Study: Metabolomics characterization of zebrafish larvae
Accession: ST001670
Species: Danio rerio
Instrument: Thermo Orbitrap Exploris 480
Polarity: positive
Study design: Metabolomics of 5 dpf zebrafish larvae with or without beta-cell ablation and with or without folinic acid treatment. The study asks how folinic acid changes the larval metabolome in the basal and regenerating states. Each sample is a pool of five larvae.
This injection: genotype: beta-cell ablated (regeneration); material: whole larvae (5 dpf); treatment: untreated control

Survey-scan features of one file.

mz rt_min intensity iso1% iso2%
88.076 1.07 2.4e6 4 -
114.066 1.07 1.4e6 4 -
81.045 1.41 1.5e6 - -
124.087 1.62 8.2e5 - -
81.045 1.63 1.5e6 - -
119.060 1.79 4.5e6 7 -
216.044 1.79 3.2e6 7 5
233.070 1.79 2.9e6 8 5
136.087 1.79 1.4e6 7 -
663.144 1.79 9.9e5 27 16
365.037 1.85 1.0e6 17 6
367.053 1.86 2.9e6 16 8
81.045 1.88 1.6e6 - -
98.071 1.88 8.0e5 - -
436.252 1.91 3.0e6 27 3
410.236 1.92 2.5e6 23 3
414.268 1.92 8.4e5 24 -
356.189 1.95 2.0e6 20 -
334.205 1.95 1.5e6 17 4
81.045 1.97 1.6e6 - -
332.189 1.97 9.9e5 17 6
124.087 1.98 1.5e6 - -
320.189 1.98 1.4e6 15 5
322.205 1.98 8.3e5 15 4
85.076 1.98 8.2e5 - -
884.544 1.99 1.1e6 54 19
330.173 1.99 8.4e5 17 -
385.274 1.99 8.1e5 31 -
332.153 2.00 1.7e6 17 4
308.189 2.00 8.8e5 14 4
534.346 2.02 1.4e6 28 6
384.184 2.06 8.4e6 22 4
252.029 2.07 1.5e7 6 4
172.072 2.07 1.2e6 6 -
328.137 2.09 1.1e6 20 -
124.087 2.20 2.4e6 - -
85.076 2.20 1.7e6 - -
295.227 2.21 1.3e6 18 -
81.045 2.22 1.8e6 - -
246.152 2.23 1.0e6 14 -
421.317 2.24 1.6e6 24 4
330.264 2.24 1.1e6 20 -
393.286 2.25 2.4e7 22 3
376.259 2.25 1.9e7 23 3
768.538 2.25 1.1e6 54 12
550.341 2.28 4.4e7 31 7
417.336 2.29 1.4e7 30 5
470.384 2.29 8.9e6 31 5
399.326 2.29 2.8e6 28 5
311.186 2.29 1.1e6 17 -
435.347 2.29 9.0e5 26 -
267.196 2.30 1.1e6 17 -
325.201 2.30 9.3e5 12 -
285.123 2.31 4.6e6 16 -
880.512 2.34 9.9e6 57 -
228.196 2.34 9.1e6 14 1
387.193 2.34 3.7e6 22 3
171.138 2.34 8.7e5 10 -
166.086 2.34 8.7e5 - -
776.655 2.34 8.1e5 - -
266.233 2.36 3.0e6 13 11
296.258 2.36 2.4e6 21 -
180.065 2.36 2.3e6 11 -
208.097 2.37 2.3e7 12 1
249.206 2.37 9.0e6 14 1
225.123 2.37 6.0e6 12 5
162.055 2.38 8.4e6 10 -
444.332 2.38 1.3e6 31 -
223.064 2.38 9.5e5 - -
330.058 2.38 8.9e5 18 8
253.155 2.38 8.3e5 - -
298.274 2.38 7.9e5 21 -
882.525 2.39 3.5e6 42 17
532.385 2.39 2.4e6 31 6
214.180 2.39 2.2e6 14 -
488.358 2.39 1.9e6 29 5
297.082 2.39 8.6e5 24 12
576.411 2.40 2.3e6 32 8
81.045 2.40 1.8e6 - -
200.165 2.42 1.3e6 12 -
620.437 2.44 2.1e6 40 9
664.463 2.44 1.9e6 37 9
708.489 2.45 1.3e6 37 11
752.515 2.45 9.3e5 48 11
186.149 2.46 1.4e6 12 -
94.065 2.46 1.0e6 - -
171.149 2.48 2.3e6 11 -
153.048 2.49 2.9e8 8 5
94.065 2.49 4.2e6 4 -
808.512 2.49 3.5e6 - -
136.021 2.49 2.4e6 7 5
154.048 2.49 1.6e6 13 69
169.043 2.49 1.6e6 7 6
185.020 2.49 1.4e6 9 11
834.528 2.49 1.3e6 48 -
154.044 2.49 1.3e6 17 5
352.321 2.49 8.6e5 24 -
81.045 2.50 1.9e6 - -
216.196 2.51 2.0e6 12 -
367.011 2.53 2.8e6 18 46
809.516 2.53 1.9e6 - -
153.040 2.53 1.2e6 - -
172.133 2.54 3.0e6 9 -
364.187 2.54 1.6e6 21 -
303.010 2.56 4.2e6 12 9
320.037 2.56 2.3e6 12 10
358.089 2.56 8.0e5 16 11
874.544 2.57 2.1e6 46 -
623.504 2.57 1.9e6 47 -
309.227 2.57 1.6e6 15 -
223.054 2.57 1.6e6 13 5
85.076 2.57 1.1e6 - -
597.488 2.57 1.0e6 41 -
269.086 2.57 8.7e5 17 -
760.585 2.58 1.5e6 44 -
448.111 2.62 5.8e6 22 9
81.045 2.62 2.0e6 - -
251.185 2.62 1.3e6 13 -
554.176 2.62 1.2e6 - -
583.255 2.62 1.2e6 30 8
371.101 2.62 1.1e6 - -
282.279 2.64 4.9e6 20 2
734.570 2.64 1.8e6 47 10
625.519 2.65 2.9e6 48 -
563.171 2.65 1.8e6 34 7
885.549 2.65 1.4e6 53 -
172.072 2.66 1.8e8 6 1
128.045 2.66 1.0e6 - -
173.069 2.67 1.8e6 4 -
228.196 2.68 4.9e6 16 -
244.191 2.69 4.5e6 13 -
181.026 2.69 1.7e6 8 -
327.098 2.69 9.7e5 14 -
198.053 2.69 9.7e5 - -
230.102 2.69 9.3e5 13 -
226.180 2.71 4.6e6 15 -
331.205 2.73 2.2e7 18 4
788.617 2.73 8.8e6 46 14
836.544 2.73 7.5e6 53 -
81.045 2.73 2.0e6 - -
762.600 2.73 1.2e6 - -
214.180 2.76 1.0e6 13 -
212.164 2.79 1.1e6 14 -
838.553 2.80 1.4e6 - -
287.070 2.81 7.2e6 12 5
188.067 2.81 3.9e6 7 -
304.096 2.81 3.1e6 13 5
162.055 2.81 1.8e6 9 -
579.166 2.82 1.8e6 29 -
416.228 2.83 8.2e6 22 4
240.106 2.83 2.5e6 6 5
284.122 2.84 6.8e7 17 4
462.169 2.84 1.8e7 21 3
461.162 2.84 1.7e7 - -
317.189 2.84 5.0e6 16 4
460.154 2.84 2.2e6 - -
813.684 2.84 1.7e6 56 -
787.669 2.84 1.5e6 43 16
314.132 2.84 1.3e6 24 13
300.117 2.84 1.2e6 22 -
287.197 2.84 1.0e6 17 -
299.103 2.84 8.2e5 - -
81.045 2.85 1.8e6 - -
627.535 2.85 8.2e5 49 13
280.075 2.86 8.1e6 11 4
114.091 2.86 1.1e6 - -
472.342 2.88 5.2e6 33 -
180.081 2.88 4.6e6 4 4
554.288 2.88 3.0e6 36 -
257.074 2.88 2.0e6 16 -
433.167 2.88 9.9e5 - -
487.353 2.88 8.5e5 36 -
568.340 2.89 8.7e7 34 8
542.324 2.89 1.5e7 29 -
520.340 2.89 1.0e7 30 -
496.340 2.89 8.1e6 27 5
270.106 2.89 7.0e6 18 4
526.293 2.89 5.8e6 31 5
522.356 2.89 3.7e6 27 5
303.174 2.89 3.4e6 16 5
400.342 2.89 3.1e6 28 -
494.324 2.89 2.6e6 27 -
190.097 2.89 2.0e6 10 -
424.342 2.89 1.8e6 31 -
446.327 2.89 1.8e6 31 -
544.340 2.89 1.7e6 29 -
426.358 2.89 1.5e6 31 -
360.032 2.89 1.5e6 13 8
377.059 2.89 1.3e6 10 -
441.369 2.89 8.7e5 26 -
570.284 2.89 8.2e5 39 -
450.358 2.89 8.0e5 27 -
345.087 2.90 5.9e6 22 3
289.158 2.90 3.4e6 13 3
463.129 2.90 2.1e6 24 -
220.083 2.90 2.1e6 11 -
447.146 2.90 1.8e6 - -
333.087 2.90 1.8e6 11 -
448.154 2.90 1.7e6 23 -
468.309 2.90 1.5e6 25 -
386.255 2.90 1.3e6 19 -
518.324 2.90 1.3e6 25 -
601.278 2.90 1.1e6 35 -
332.331 2.90 1.1e6 25 -
226.098 2.90 1.1e6 15 -
498.283 2.90 1.1e6 20 103
343.296 2.90 1.0e6 21 -
619.288 2.90 9.5e5 32 -
461.113 2.90 8.8e5 22 -
590.322 2.90 7.9e5 35 23
328.139 2.93 3.1e6 16 3
166.086 2.93 2.6e6 10 -
345.221 2.95 1.2e6 18 -
180.066 2.97 2.2e6 10 -
295.093 3.02 5.4e6 14 2
432.280 3.02 8.2e5 23 4
275.143 3.06 2.4e6 14 -
388.254 3.06 1.1e6 18 4
279.170 3.08 9.5e5 17 -
344.228 3.13 1.3e6 15 -
298.097 3.18 1.1e6 - -
300.202 3.20 1.3e6 - -
239.149 3.26 2.8e6 11 2
256.176 3.26 1.4e6 11 2
281.113 3.26 1.1e6 - -
217.105 3.30 8.5e5 10 -
195.123 3.36 7.4e6 - -
428.374 3.36 1.5e6 25 5
212.149 3.39 8.5e5 10 -
151.096 3.48 2.1e6 7 -
227.175 3.48 2.0e6 - -
168.123 3.51 9.7e5 - -
569.343 3.56 3.1e6 - -
570.354 3.56 1.1e6 29 -
568.340 3.61 9.2e6 - -
342.118 3.61 2.7e6 17 3
254.102 3.61 1.8e6 14 -
338.342 3.61 1.6e6 26 -
826.538 3.61 1.6e6 56 -
224.092 3.61 9.0e5 11 -
522.356 3.67 1.2e7 29 -
520.340 3.67 3.0e6 - -
550.387 3.67 2.6e6 30 -
542.324 3.67 1.0e6 33 -
438.298 3.70 1.1e6 - -
524.371 3.76 1.3e7 30 5
510.356 3.76 2.1e6 29 5
220.083 3.76 1.4e6 8 -
526.293 3.76 8.8e5 - -
521.343 3.76 8.6e5 - -
711.070 3.80 1.9e6 8 109
709.073 3.80 8.5e5 - -
496.340 3.81 3.8e7 27 5
715.064 3.81 1.6e6 9 59
81.045 3.84 2.1e6 5 -
480.309 3.89 9.7e5 - -
494.325 3.89 8.2e5 29 -
482.324 3.94 8.6e6 26 5
810.507 3.94 1.5e6 51 -
340.260 3.96 1.5e6 20 -
468.309 3.96 8.4e5 27 5
222.099 3.99 2.3e7 10 -
852.554 3.99 8.8e6 56 -
454.293 3.99 3.2e6 25 4
275.142 4.00 1.2e6 14 -
294.083 4.02 1.3e6 - -
168.065 4.06 8.9e5 - -
169.043 4.09 9.7e5 8 -
223.054 4.10 2.3e6 11 -
280.104 4.10 1.4e6 11 -
98.071 4.10 1.0e6 - -
124.087 4.10 1.0e6 - -
85.076 4.10 9.0e5 - -
195.100 4.13 2.5e6 4 5
111.055 4.21 9.6e5 - -
453.344 4.22 1.9e6 - -
828.554 4.22 1.5e6 55 -
878.569 4.32 1.2e7 - -
836.522 4.32 4.9e6 56 -
81.045 4.37 1.4e6 - -
879.573 4.39 6.7e6 - -
111.055 4.40 1.2e6 - -
237.081 4.41 5.3e6 - -
81.045 4.43 1.9e6 - -
313.126 4.44 8.0e5 16 -
591.191 4.47 1.8e6 29 -
295.093 4.49 5.4e6 - -
296.099 4.51 4.4e7 12 1
218.067 4.51 1.3e6 - -
236.078 4.52 5.6e7 - -
278.088 4.52 2.3e7 12 1
318.081 4.52 2.9e6 12 2
194.067 4.52 1.6e6 9 -
208.083 4.52 1.2e6 - -
237.075 4.52 8.8e5 - -
192.159 4.59 2.3e6 - -
779.541 4.61 9.1e5 - -
81.045 4.65 2.1e6 - -
804.554 4.69 8.0e6 52 -
880.581 4.69 2.4e6 - -
854.567 4.69 2.1e6 53 -
778.537 4.69 1.9e6 - -
838.534 4.69 1.0e6 - -
81.045 4.73 1.4e6 - -
154.053 4.78 1.4e6 6 -
111.055 4.80 1.5e6 - -
881.587 4.80 1.2e6 - -
81.045 4.83 2.1e6 - -
721.586 4.85 1.7e6 - -
722.589 4.89 8.1e5 24 -
111.055 4.91 1.4e6 - -
830.569 4.98 1.3e7 53 -
282.120 4.98 6.0e6 - -
788.522 4.98 1.4e6 53 -
754.538 4.98 9.4e5 49 -
245.186 5.05 2.3e6 - -
136.062 5.09 7.9e5 - -
146.064 5.12 2.0e6 - -
85.076 5.16 1.8e6 - -
159.028 5.24 1.9e6 7 -
282.089 5.25 8.6e5 - -
273.084 5.26 2.4e6 11 -
137.046 5.27 4.6e7 5 -
146.051 5.27 1.6e7 - -
145.047 5.27 1.8e6 - -
792.553 5.29 2.0e6 49 -
820.584 5.29 1.1e6 50 -
318.081 5.33 1.3e6 - -
194.067 5.34 2.3e6 - -
192.159 5.36 8.0e5 - -
236.078 5.39 3.8e7 10 -
296.099 5.39 5.3e6 13 -
81.045 5.41 2.0e6 - -
703.575 5.44 8.9e6 42 -
730.538 5.44 1.1e6 - -
220.083 5.51 2.7e6 - -
475.180 5.55 1.5e6 - -
114.066 5.55 9.3e5 - -
238.093 5.58 1.2e8 - -
780.554 5.59 2.9e7 48 -
86.729 5.59 1.1e6 - -
114.066 5.60 9.2e5 - -
239.097 5.61 1.2e7 8 -
260.075 5.61 4.3e6 10 -
192.088 5.61 1.9e6 - -
239.090 5.61 1.7e6 - -
238.106 5.61 9.0e5 - -
165.065 5.61 8.5e5 - -
238.077 5.61 8.3e5 - -
85.076 5.62 1.3e6 - -
81.045 5.65 2.3e6 5 -
833.588 5.70 2.0e6 - -
818.569 5.70 1.1e6 - -
164.057 5.74 1.3e7 7 -
782.565 5.74 5.7e6 37 -
756.554 5.74 2.7e6 47 -
175.062 5.74 1.7e6 - -
166.072 5.74 1.4e6 - -
81.045 5.79 2.2e6 - -
85.076 5.79 7.8e5 - -
188.067 5.81 2.9e6 - -
832.583 5.83 3.5e6 - -
705.587 5.83 1.3e6 - -
89.620 5.83 1.1e6 - -
790.575 5.83 8.7e5 - -
809.581 5.90 1.1e6 - -
741.591 5.91 2.1e6 - -
742.594 5.95 1.1e6 24 -
806.569 6.00 3.2e7 51 17
758.569 6.00 1.7e6 - -
765.526 6.00 1.2e6 - -
89.620 6.00 1.2e6 - -
732.554 6.00 9.2e5 - -
764.522 6.09 2.4e6 - -
81.045 6.11 2.2e6 - -
224.114 6.13 1.4e6 10 -
111.055 6.13 9.2e5 - -
214.065 6.19 1.2e7 9 5
504.172 6.19 2.9e6 24 5
220.118 6.20 5.5e7 10 1
230.145 6.20 1.6e7 - -
242.100 6.20 2.6e6 10 -
229.142 6.20 2.5e6 - -
231.170 6.20 2.1e6 11 -
202.107 6.20 1.6e6 8 -
85.076 6.20 9.5e5 - -
314.181 6.21 1.8e6 11 -
231.084 6.21 1.0e6 - -
358.207 6.21 9.8e5 17 -
253.128 6.21 9.2e5 12 -
209.102 6.22 1.4e6 9 -
270.155 6.22 1.2e6 11 -
348.104 6.23 5.7e7 14 2
200.049 6.23 5.8e6 8 4
81.045 6.23 2.1e6 - -
345.079 6.23 1.6e6 - -
371.193 6.23 1.4e6 17 -
139.050 6.23 1.2e6 7 -
288.101 6.24 5.6e7 12 5
357.177 6.24 9.8e6 15 2
